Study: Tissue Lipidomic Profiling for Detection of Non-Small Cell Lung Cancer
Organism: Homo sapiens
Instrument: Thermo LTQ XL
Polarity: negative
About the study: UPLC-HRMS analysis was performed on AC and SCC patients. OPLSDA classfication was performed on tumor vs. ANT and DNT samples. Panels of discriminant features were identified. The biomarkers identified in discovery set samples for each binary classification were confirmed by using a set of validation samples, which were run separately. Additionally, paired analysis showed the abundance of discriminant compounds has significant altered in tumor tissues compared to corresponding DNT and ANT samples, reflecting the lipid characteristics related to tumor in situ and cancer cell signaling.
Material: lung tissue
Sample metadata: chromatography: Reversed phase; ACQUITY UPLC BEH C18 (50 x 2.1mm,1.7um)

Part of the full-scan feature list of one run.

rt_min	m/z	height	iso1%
9.60	226.801	2.3e5	-
9.60	316.739	2.3e5	-
9.60	892.644	1.3e5	-
9.60	218.051	7.3e4	-
9.62	279.053	4.7e5	-
9.62	133.039	1.4e5	-
9.62	265.073	8.5e4	-
9.62	311.223	6.9e4	-
9.66	128.034	7.7e5	9
9.66	132.019	4.0e5	-
9.66	844.608	2.2e5	54
9.66	280.092	1.3e5	-
9.66	123.901	8.4e4	-
9.66	893.649	8.0e4	-
9.68	819.627	1.3e5	-
9.68	144.065	9.3e4	-
9.68	225.012	8.6e4	-
9.69	295.065	4.2e5	-
9.69	123.019	7.6e4	-
9.71	351.074	1.3e5	-
9.71	142.050	1.2e5	-
9.71	145.051	9.8e4	-
9.73	381.084	7.1e5	-
9.73	224.803	2.3e5	-
9.73	871.656	1.9e5	62
9.73	244.067	1.6e5	-
9.73	131.035	1.4e5	-
9.73	101.023	7.9e4	-
9.73	135.055	7.8e4	-
9.73	118.991	7.4e4	-
9.75	111.007	6.0e5	-
9.75	136.050	9.8e4	-
9.75	145.040	9.6e4	-
9.75	162.066	7.0e4	-
9.75	353.270	7.0e4	-
9.77	219.045	2.1e5	-
9.77	183.067	8.7e4	-
9.79	794.563	2.1e5	33
9.81	652.514	1.2e5	47
9.81	322.083	1.2e5	-
9.81	313.239	8.9e4	-
9.81	532.926	7.3e4	-
9.83	279.089	1.2e6	-
9.83	323.079	3.2e5	-
9.83	598.542	2.3e5	46
9.83	191.028	8.2e4	-
9.83	297.243	7.6e4	-
9.83	226.036	7.5e4	-
9.83	764.525	7.2e4	-
9.83	187.041	7.1e4	-
9.83	293.069	7.0e4	-
9.85	404.105	2.1e5	-
9.85	377.086	1.8e5	-
9.85	171.030	1.2e5	-
9.85	191.010	9.1e4	-
9.87	792.554	1.3e6	50
9.87	681.513	1.1e5	-
9.89	271.228	1.1e5	-
9.89	163.907	9.1e4	-
9.89	188.046	8.0e4	-
9.89	255.844	7.2e4	-
9.89	199.062	7.1e4	-
9.93	290.069	2.0e5	-
9.93	219.041	1.2e5	-
9.93	1118.674	9.8e4	-
9.93	195.030	9.0e4	-
9.93	131.035	8.7e4	-
9.93	117.018	8.1e4	-
9.93	159.019	7.5e4	-
9.95	675.517	6.0e5	-
9.95	141.019	4.9e5	-
9.95	796.958	9.0e4	-
9.95	191.107	7.6e4	-
9.97	744.519	7.0e4	-
9.99	370.140	2.2e5	-
9.99	205.035	8.2e4	-
10.01	674.514	1.3e6	-
10.01	1092.662	7.2e5	64
10.01	750.603	1.7e5	-
10.01	166.040	7.0e4	-
10.03	818.534	2.9e5	56
10.03	469.021	8.5e4	-
10.03	848.521	7.5e4	-
10.05	932.624	1.0e6	-
10.05	187.097	1.8e5	-
10.05	750.436	9.6e4	-
10.05	771.567	9.6e4	-
10.05	123.007	8.7e4	-
10.06	750.475	3.6e5	55
10.06	187.638	1.7e5	-
10.06	676.520	1.7e5	-
10.06	750.455	1.7e5	42
10.06	1044.653	1.0e5	-
10.06	751.103	7.4e4	-
10.08	126.904	9.6e5	-
10.08	191.035	6.9e4	-
10.10	768.517	1.3e5	-
10.10	763.546	1.2e5	-
10.10	850.471	8.1e4	-
10.10	308.984	7.3e4	-
10.10	755.562	7.3e4	-
10.12	325.078	5.3e5	17
10.12	933.628	4.9e5	-
10.12	1042.646	3.9e5	60
10.12	891.682	1.1e5	-
10.12	914.586	9.5e4	-
10.12	797.459	8.4e4	-
10.12	187.888	8.3e4	-
10.14	958.520	1.4e5	-
10.14	823.571	1.3e5	-
10.14	751.490	9.7e4	-
10.14	915.596	9.5e4	70
10.14	115.039	9.5e4	-
10.14	175.133	9.1e4	-
10.14	194.035	7.3e4	-
10.16	730.539	9.5e5	52
10.16	339.200	1.3e5	-
10.16	325.184	9.3e4	-
10.16	783.950	7.2e4	-
10.18	803.580	5.3e5	-
10.18	904.620	3.5e5	50
10.18	564.536	3.3e5	46
10.18	780.560	2.9e5	-
10.18	877.581	1.6e5	76
10.18	265.148	1.6e5	-
10.18	654.569	1.3e5	-
10.18	630.541	1.0e5	-
10.20	126.904	1.3e6	-
10.20	692.449	6.9e5	49
10.20	764.556	1.6e5	58
10.22	133.013	3.8e5	-
10.22	154.997	2.5e5	-
10.22	959.019	1.5e5	-
10.22	1068.661	1.2e5	53
10.22	959.523	8.0e4	-
10.24	849.586	3.4e5	38
10.24	820.588	1.5e5	57
10.24	756.556	1.4e5	-
10.24	118.991	8.0e4	-
10.24	191.028	7.0e4	-
10.26	892.608	5.2e5	49
10.26	1157.251	2.7e5	35
10.26	873.671	7.9e4	-
10.26	694.456	7.5e4	-
10.26	131.070	7.1e4	-
10.28	828.576	3.8e5	41
10.28	744.521	9.5e4	-
10.28	796.959	7.8e4	-
10.28	290.088	7.0e4	-
10.30	762.945	1.0e6	80
10.30	1143.740	1.8e5	139
10.30	1169.760	9.4e4	-
10.30	281.249	8.1e4	-
10.30	147.055	7.5e4	-
10.31	1176.766	8.1e4	79
10.33	135.030	5.4e5	-
10.33	1157.754	1.7e5	-
10.33	874.580	1.5e5	43
10.33	143.035	1.3e5	-
10.33	850.622	1.2e5	60
10.35	133.013	6.6e5	-
10.35	842.585	1.1e5	-
10.35	796.564	1.0e5	-
10.37	746.570	1.4e5	-
10.37	186.030	1.3e5	-
10.37	115.002	1.2e5	-
10.37	823.583	1.2e5	-
10.37	131.035	1.1e5	-
10.37	1142.262	9.9e4	83
10.37	1168.779	7.2e4	-
10.37	187.062	6.9e4	-
10.39	1156.750	2.1e5	-
10.39	116.034	1.4e5	-
10.41	718.465	9.6e4	-
10.41	806.515	8.2e4	-
10.41	179.035	7.3e4	-
10.43	754.567	4.2e5	24
10.43	934.636	1.8e5	45
10.43	744.612	1.3e5	-
10.43	1169.280	8.0e4	-
10.43	852.577	7.5e4	-
10.43	209.066	7.2e4	-
10.43	289.056	6.9e4	-
10.45	866.592	6.3e5	53
10.45	832.526	1.5e5	64
10.45	832.541	1.3e5	-
10.45	871.618	9.1e4	-
10.45	1143.261	8.1e4	-
10.45	649.554	7.4e4	-
10.47	822.580	1.4e5	-
10.47	824.580	1.2e5	-
10.47	132.029	9.5e4	-
10.47	847.656	6.9e4	-
10.49	662.574	1.2e6	48
10.49	728.554	1.0e6	-
10.49	876.636	2.4e5	53
10.49	743.607	1.7e5	-
10.49	157.040	8.4e4	-
10.51	730.563	1.2e6	46
10.51	133.013	8.1e5	-
